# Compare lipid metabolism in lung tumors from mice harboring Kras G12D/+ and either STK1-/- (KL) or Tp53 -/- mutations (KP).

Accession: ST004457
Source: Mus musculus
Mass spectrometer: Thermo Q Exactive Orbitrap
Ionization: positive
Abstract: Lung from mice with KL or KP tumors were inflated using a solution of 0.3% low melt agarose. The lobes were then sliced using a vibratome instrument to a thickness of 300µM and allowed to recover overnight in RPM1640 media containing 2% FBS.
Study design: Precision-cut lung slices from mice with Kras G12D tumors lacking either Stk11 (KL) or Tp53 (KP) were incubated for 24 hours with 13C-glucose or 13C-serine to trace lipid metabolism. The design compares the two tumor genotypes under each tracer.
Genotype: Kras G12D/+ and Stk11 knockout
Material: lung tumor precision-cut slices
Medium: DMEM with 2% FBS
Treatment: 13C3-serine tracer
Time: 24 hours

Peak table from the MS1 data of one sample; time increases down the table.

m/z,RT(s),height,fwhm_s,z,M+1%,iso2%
956.864,790,7.1e6,22,1,70,-
802.632,790,5.8e6,9,-,-,-
912.837,790,2.1e6,20,-,-,-
673.591,790,1.2e6,8,-,-,-
1000.759,790,9.8e5,5,-,-,-
872.616,790,9.0e5,4,-,-,-
804.639,790,8.9e5,9,-,-,-
889.805,790,8.7e5,24,-,-,-
962.911,790,8.1e5,34,-,-,-
918.849,790,7.9e5,16,-,-,-
1342.902,790,7.2e5,7,-,-,-
589.555,790,6.7e5,5,-,-,-
992.762,790,6.5e5,4,-,-,-
695.574,790,1.5e6,11,-,-,-
533.493,790,1.4e6,9,-,-,-
725.700,790,7.6e5,18,-,-,-
885.775,791,1.3e6,19,-,-,-
672.556,791,1.2e6,7,-,-,-
651.553,791,6.5e5,5,-,-,-
914.664,791,2.8e6,7,1,69,-
960.734,791,1.1e6,4,1,73,-
708.544,791,8.0e5,20,-,-,-
665.511,792,6.2e6,6,1,50,11
825.684,792,5.6e6,7,1,55,-
803.635,792,2.9e6,9,-,-,-
802.573,792,1.8e6,6,1,38,-
806.607,792,1.6e6,5,-,-,-
621.601,792,1.1e6,5,-,-,-
681.485,792,9.7e5,6,-,-,-
815.553,792,7.4e5,7,-,-,-
1000.833,792,7.1e5,7,-,-,-
518.369,792,6.6e5,24,-,-,-
710.572,792,4.3e6,13,-,-,-
882.791,792,4.1e6,16,1,72,-
664.623,792,4.0e6,5,-,-,-
698.254,792,3.3e6,5,1,67,50
877.726,792,2.4e6,12,-,-,-
626.572,792,1.5e6,7,-,-,-
1098.773,792,1.4e6,6,1,91,-
666.545,792,1.2e6,5,1,55,-
622.604,792,1.1e6,3,-,-,-
1001.759,792,8.7e5,10,-,-,-
611.560,792,8.0e5,4,-,-,-
968.719,792,6.7e5,7,-,-,-
640.530,792,6.3e5,5,-,-,-
938.792,793,1.9e6,11,-,-,-
702.588,793,1.4e6,6,1,37,-
620.597,793,1.7e6,5,-,-,-
999.810,793,8.1e5,5,-,-,-
670.561,793,7.1e5,9,-,-,-
848.616,794,3.4e6,5,1,50,19
1074.773,794,3.2e6,5,1,86,34
564.507,794,2.2e6,6,-,-,-
806.648,794,2.1e6,4,1,53,32
665.627,794,1.7e6,6,-,-,-
927.783,794,1.3e6,6,-,-,-
1136.803,794,1.3e6,6,1,74,46
613.519,794,1.2e6,5,1,51,-
893.700,794,7.3e5,10,-,-,-
598.540,794,4.5e6,6,1,45,-
766.655,794,3.8e6,6,1,54,40
951.741,794,2.8e6,12,-,-,-
958.871,794,1.9e6,18,1,36,-
984.895,794,1.2e6,18,-,-,-
608.527,794,9.8e5,6,-,-,-
745.622,794,9.7e5,5,-,-,-
967.714,794,8.3e5,3,-,-,-
604.602,794,8.0e5,5,1,59,-
953.747,794,8.0e5,10,-,-,-
917.700,795,5.2e6,25,-,-,-
641.511,795,5.1e6,6,1,46,-
617.533,795,4.7e6,5,-,-,-
903.732,795,4.0e6,7,1,41,13
775.668,795,2.0e6,4,1,54,-
846.637,795,1.9e6,5,1,70,-
939.795,795,1.4e6,8,-,-,-
724.696,795,1.0e6,23,-,-,-
853.747,795,8.3e5,19,-,-,-
1010.911,795,7.9e5,18,1,76,-
627.575,795,7.2e5,6,-,-,-
890.664,795,6.1e6,6,1,63,25
732.591,795,5.3e6,5,1,45,-
563.503,795,5.0e6,5,-,-,-
926.780,795,2.0e6,7,-,-,-
718.610,795,1.5e6,7,-,-,-
583.508,795,8.8e5,7,-,-,-
716.603,795,8.6e5,6,-,-,-
632.597,795,8.0e5,4,1,53,-
540.535,795,7.4e5,4,-,-,-
1777.513,795,7.2e5,4,-,-,-
928.787,795,6.9e5,5,-,-,-
876.648,795,6.6e5,4,-,-,-
582.582,795,6.4e5,3,-,-,-
782.607,796,4.3e6,8,1,62,28
614.586,796,8.2e5,3,-,-,-
648.556,796,8.0e5,5,-,-,-
910.782,796,7.0e5,12,-,-,-
651.534,796,8.4e5,11,-,-,-
1002.758,796,7.0e5,8,-,-,-
832.664,797,1.5e6,5,1,70,-
